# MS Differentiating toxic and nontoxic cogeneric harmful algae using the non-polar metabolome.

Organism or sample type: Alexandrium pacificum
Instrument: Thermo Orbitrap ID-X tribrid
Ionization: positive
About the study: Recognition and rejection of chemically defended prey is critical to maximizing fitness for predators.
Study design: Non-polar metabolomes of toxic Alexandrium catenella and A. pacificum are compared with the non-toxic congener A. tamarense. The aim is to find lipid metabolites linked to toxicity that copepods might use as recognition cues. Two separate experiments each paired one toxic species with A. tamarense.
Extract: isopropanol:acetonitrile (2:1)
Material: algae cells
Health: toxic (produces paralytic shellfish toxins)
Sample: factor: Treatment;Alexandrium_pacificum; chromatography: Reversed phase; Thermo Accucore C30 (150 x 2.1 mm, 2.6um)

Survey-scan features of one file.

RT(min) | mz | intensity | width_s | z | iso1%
1.34 | 414.321 | 5.7e6 | 31 | 1 | 26
1.35 | 283.227 | 7.9e6 | 7 | 1 | 20
1.39 | 297.242 | 2.7e7 | 4 | 1 | 20
1.39 | 342.300 | 1.4e7 | 4 | 1 | 23
1.39 | 279.232 | 8.9e6 | 4 | 1 | 22
1.41 | 384.311 | 5.7e6 | 14 | - | -
1.43 | 277.216 | 5.8e6 | 4 | 1 | 16
1.49 | 444.332 | 5.8e6 | 9 | 1 | 28
1.52 | 316.321 | 6.6e6 | 4 | 1 | 21
1.55 | 355.284 | 2.2e7 | 4 | 1 | 21
1.55 | 400.342 | 1.5e7 | 4 | 1 | 20
1.55 | 372.311 | 9.3e6 | 6 | 1 | 22
1.55 | 358.295 | 8.9e6 | 4 | 1 | 22
1.55 | 386.326 | 7.2e6 | 4 | 1 | 21
1.57 | 462.343 | 2.0e7 | 3 | 1 | 22
1.58 | 367.284 | 6.6e6 | 7 | 1 | 21
1.58 | 456.368 | 5.1e6 | 15 | - | -
1.58 | 381.300 | 5.1e6 | 6 | 1 | 26
1.59 | 398.326 | 9.4e6 | 4 | 1 | 28
1.59 | 353.269 | 8.1e6 | 4 | 1 | 25
1.60 | 332.331 | 1.0e7 | 3 | 1 | 25
1.63 | 562.374 | 9.5e6 | 3 | 1 | 35
1.63 | 386.290 | 9.8e6 | 3 | 1 | 18
1.63 | 309.206 | 6.7e6 | 3 | 1 | 14
1.63 | 412.342 | 5.7e6 | 18 | - | -
1.64 | 356.316 | 5.6e6 | 4 | 1 | 21
1.65 | 399.251 | 1.0e8 | 3 | 1 | 20
1.65 | 486.355 | 1.7e7 | 3 | 1 | 29
1.65 | 444.308 | 1.2e7 | 3 | 1 | 20
1.65 | 500.371 | 1.1e7 | 3 | 1 | 24
1.65 | 311.258 | 8.5e6 | 7 | 1 | 19
1.71 | 337.274 | 7.7e6 | 6 | 1 | 28
1.72 | 562.374 | 5.6e7 | 3 | 1 | 33
1.72 | 332.331 | 2.8e7 | 3 | 1 | 26
1.72 | 470.384 | 6.4e6 | 28 | 1 | 28
1.72 | 442.353 | 5.9e6 | 9 | 1 | 33
1.72 | 572.437 | 5.6e6 | 3 | 1 | 28
1.73 | 528.411 | 9.9e6 | 4 | 1 | 28
1.74 | 484.384 | 1.7e7 | 3 | 1 | 24
1.74 | 440.358 | 4.0e7 | 3 | 1 | 21
1.74 | 445.314 | 6.8e6 | 3 | 1 | 20
1.75 | 396.332 | 4.7e7 | 3 | 1 | 22
1.75 | 401.287 | 1.1e7 | 3 | 1 | 23
1.75 | 379.305 | 9.0e6 | 3 | 1 | 19
1.75 | 424.363 | 8.7e6 | 3 | 1 | 24
1.75 | 357.261 | 6.6e6 | 3 | 1 | 18
1.76 | 335.279 | 2.5e7 | 3 | 1 | 22
1.76 | 352.306 | 2.3e7 | 3 | 1 | 17
1.76 | 325.358 | 1.2e7 | 3 | 1 | 21
1.76 | 380.337 | 9.9e6 | 3 | 1 | 23
1.76 | 291.253 | 9.1e6 | 3 | 1 | 18
1.80 | 356.316 | 5.1e6 | 4 | 1 | 18
1.80 | 321.279 | 5.0e6 | 4 | 1 | 28
1.81 | 339.289 | 2.8e7 | 3 | 1 | 25
1.81 | 384.347 | 1.6e7 | 3 | 1 | 23
1.81 | 426.394 | 7.1e6 | 4 | 1 | 31
1.81 | 383.316 | 5.6e6 | 9 | 1 | 23
1.85 | 658.474 | 5.8e6 | 3 | 1 | 43
1.85 | 614.447 | 1.0e7 | 3 | 1 | 29
1.85 | 486.379 | 5.0e6 | 18 | - | -
1.86 | 570.421 | 1.1e7 | 3 | 1 | 34
1.88 | 526.395 | 1.1e7 | 3 | 1 | 24
1.88 | 325.274 | 1.1e7 | 4 | 1 | 24
1.88 | 370.332 | 5.7e6 | 4 | 1 | 23
1.89 | 307.227 | 8.7e6 | 3 | 1 | 23
1.90 | 490.374 | 2.5e7 | 3 | 1 | 28
1.92 | 381.300 | 6.8e6 | 4 | 1 | 18
1.94 | 546.400 | 5.2e6 | 4 | 1 | 27
1.96 | 397.331 | 1.6e7 | 6 | 1 | 28
1.96 | 442.389 | 1.1e7 | 5 | 1 | 27
1.96 | 414.358 | 9.7e6 | 6 | 1 | 25
1.96 | 440.373 | 6.0e6 | 7 | 1 | 25
1.97 | 400.342 | 1.1e7 | 4 | 1 | 30
1.97 | 428.373 | 5.5e6 | 4 | 1 | 27
2.02 | 490.374 | 2.6e8 | 3 | 1 | 30
2.04 | 311.294 | 1.6e7 | 4 | 1 | 22
2.05 | 504.389 | 2.3e7 | 3 | 1 | 28
2.05 | 360.363 | 1.8e7 | 3 | 1 | 28
2.06 | 353.389 | 7.0e6 | 3 | 1 | 18
2.08 | 484.400 | 6.9e6 | 9 | 1 | 34
2.08 | 600.468 | 6.1e6 | 3 | 1 | 32
2.08 | 379.321 | 5.8e6 | 7 | - | -
2.09 | 556.442 | 5.9e6 | 3 | 1 | 35
2.10 | 512.416 | 7.1e6 | 3 | 1 | 32
2.11 | 468.390 | 7.5e6 | 3 | 1 | 26
2.13 | 424.363 | 8.0e6 | 3 | 1 | 19
2.14 | 381.336 | 2.2e7 | 4 | 1 | 29
2.14 | 426.394 | 7.8e6 | 4 | 1 | 30
2.14 | 468.441 | 7.7e6 | 4 | 1 | 35
2.15 | 640.442 | 8.2e6 | 3 | 1 | 41
2.16 | 398.363 | 8.3e6 | 4 | 1 | 25
2.17 | 353.305 | 8.8e6 | 6 | 1 | 25
2.17 | 411.347 | 6.4e6 | 10 | 1 | 30
2.19 | 654.332 | 1.4e7 | 3 | 1 | 33
2.19 | 383.316 | 5.6e6 | 8 | 1 | 24
2.20 | 614.484 | 6.2e6 | 3 | 1 | 42
2.20 | 584.416 | 5.9e6 | 3 | 1 | 32
2.20 | 658.510 | 5.9e6 | 3 | 1 | 32
2.20 | 980.558 | 5.8e6 | 4 | 1 | 52
2.21 | 311.258 | 5.6e6 | 3 | 1 | 27
2.23 | 367.321 | 8.8e6 | 6 | 1 | 28
2.23 | 526.431 | 7.7e6 | 3 | 1 | 28
2.23 | 570.458 | 6.3e6 | 3 | 1 | 27
2.23 | 425.363 | 6.0e6 | 9 | - | -
2.23 | 423.347 | 5.7e6 | 6 | 1 | 21
2.23 | 482.420 | 5.4e6 | 8 | 1 | 33
2.23 | 540.462 | 5.3e6 | 26 | 1 | 29
2.23 | 498.415 | 5.0e6 | 36 | 1 | 35
2.24 | 439.378 | 1.3e7 | 7 | 1 | 26
2.24 | 456.405 | 1.1e7 | 6 | 1 | 29
2.24 | 442.389 | 9.3e6 | 4 | 1 | 30
2.24 | 484.436 | 8.1e6 | 6 | 1 | 25
2.25 | 482.405 | 6.8e6 | 4 | 1 | 24
2.27 | 438.379 | 6.6e6 | 3 | 1 | 20
2.28 | 388.394 | 1.2e7 | 3 | 1 | 30
2.28 | 870.573 | 1.0e7 | 3 | 1 | 62
2.28 | 554.478 | 5.2e6 | 25 | - | -
2.29 | 397.331 | 5.8e6 | 9 | - | -
2.29 | 526.447 | 5.7e6 | 14 | 1 | 36
2.30 | 512.431 | 5.9e6 | 23 | 1 | 41
2.30 | 421.368 | 5.1e6 | 7 | 1 | 32
2.30 | 426.394 | 5.0e6 | 7 | - | -
2.31 | 518.405 | 1.5e7 | 3 | 1 | 35
2.31 | 672.526 | 5.2e6 | 3 | 1 | 37
2.32 | 353.341 | 2.3e7 | 4 | 1 | 23
2.33 | 628.499 | 5.6e6 | 3 | 1 | 40
2.34 | 882.524 | 5.0e6 | 3 | 1 | 49
2.35 | 584.473 | 7.6e6 | 3 | 1 | 30
2.35 | 313.321 | 6.5e6 | 3 | 1 | 18
2.37 | 896.625 | 9.4e6 | 3 | 1 | 68
2.37 | 540.447 | 7.9e6 | 3 | 1 | 30
2.37 | 381.420 | 7.9e6 | 3 | 1 | 28
2.37 | 468.441 | 6.3e6 | 8 | 1 | 30
2.37 | 901.580 | 6.1e6 | 3 | 1 | 68
2.37 | 510.488 | 5.2e6 | 4 | 1 | 35
2.38 | 423.383 | 1.3e7 | 5 | 1 | 32
2.38 | 496.421 | 9.2e6 | 3 | 1 | 25
2.38 | 440.410 | 7.0e6 | 5 | 1 | 31
2.40 | 411.347 | 6.2e6 | 7 | - | -
2.40 | 452.395 | 5.4e6 | 3 | - | -
2.41 | 453.394 | 8.8e6 | 5 | 1 | 29
2.41 | 898.604 | 7.7e6 | 3 | 1 | 66
2.41 | 457.350 | 7.3e6 | 3 | 1 | 27
2.41 | 433.329 | 5.3e6 | 3 | - | -
2.41 | 475.376 | 4.9e6 | 3 | 1 | 25
2.41 | 691.529 | 5.2e6 | 2 | - | -
2.42 | 413.324 | 6.4e6 | 3 | - | -
2.44 | 395.352 | 6.2e6 | 6 | 1 | 32
2.46 | 498.452 | 9.4e6 | 7 | 1 | 31
2.46 | 642.515 | 5.2e6 | 3 | 1 | 34
2.47 | 481.425 | 6.4e6 | 7 | 1 | 32
2.47 | 598.489 | 5.9e6 | 3 | 1 | 30
2.49 | 484.436 | 7.6e6 | 7 | - | -
2.49 | 904.594 | 7.4e6 | 6 | 1 | 59
2.50 | 554.463 | 6.8e6 | 3 | 1 | 30
2.50 | 526.483 | 5.5e6 | 10 | - | -
2.52 | 425.363 | 5.0e6 | 9 | 1 | 36
2.53 | 578.409 | 1.5e7 | 9 | 1 | 32
2.53 | 510.436 | 7.5e6 | 3 | 1 | 21
2.54 | 466.410 | 9.1e6 | 3 | 1 | 23
2.58 | 422.384 | 6.0e6 | 3 | 1 | 18
2.60 | 946.553 | 1.9e7 | 3 | 1 | 52
2.60 | 395.388 | 1.8e7 | 6 | 1 | 26
2.60 | 409.452 | 8.6e6 | 4 | 1 | 30
2.60 | 412.415 | 5.9e6 | 6 | 1 | 29
2.64 | 341.353 | 8.3e7 | 4 | 1 | 23
2.64 | 428.457 | 6.0e6 | 3 | 1 | 27
2.64 | 510.488 | 5.3e6 | 10 | 1 | 29
2.64 | 681.698 | 1.2e7 | 3 | 1 | 40
2.64 | 465.430 | 9.5e6 | 6 | 1 | 37
2.64 | 482.457 | 8.0e6 | 6 | 1 | 33
2.66 | 728.510 | 9.1e6 | 4 | 1 | 51
2.67 | 948.568 | 1.5e8 | 3 | 1 | 59
2.67 | 953.523 | 7.5e6 | 4 | 1 | 63
2.67 | 495.441 | 5.7e6 | 7 | 1 | 31
2.69 | 846.609 | 1.8e7 | 7 | 1 | 60
2.69 | 368.425 | 1.2e7 | 3 | 1 | 30
2.69 | 830.614 | 5.7e6 | 6 | 1 | 55
2.70 | 828.599 | 5.6e6 | 3 | 1 | 54
2.74 | 391.284 | 2.2e7 | 4 | 1 | 27
2.75 | 950.584 | 9.9e6 | 3 | 1 | 46
2.75 | 540.499 | 8.7e6 | 10 | 1 | 36
2.75 | 710.499 | 7.4e6 | 6 | 1 | 47
2.76 | 371.316 | 1.1e7 | 8 | 1 | 28
2.77 | 832.594 | 4.5e7 | 5 | 1 | 50
2.77 | 816.599 | 1.7e7 | 6 | 1 | 49
2.77 | 789.455 | 7.3e6 | 4 | 1 | 44
2.78 | 784.500 | 1.2e8 | 3 | 1 | 51
2.78 | 814.583 | 1.4e7 | 5 | 1 | 57
2.78 | 974.584 | 1.2e7 | 3 | 1 | 52
2.86 | 736.515 | 5.1e6 | 6 | 1 | 48
2.87 | 976.599 | 1.4e8 | 4 | 1 | 57
2.87 | 786.515 | 1.3e8 | 4 | 1 | 49
2.87 | 791.471 | 7.1e6 | 4 | 1 | 53
2.87 | 712.515 | 5.6e6 | 6 | 1 | 53
2.90 | 437.483 | 5.3e6 | 4 | 1 | 40
2.91 | 860.604 | 1.2e7 | 3 | 1 | 58
2.94 | 952.599 | 7.3e6 | 4 | 1 | 53
2.94 | 820.572 | 6.1e6 | 4 | 1 | 60
2.95 | 854.635 | 6.4e6 | 3 | 1 | 49
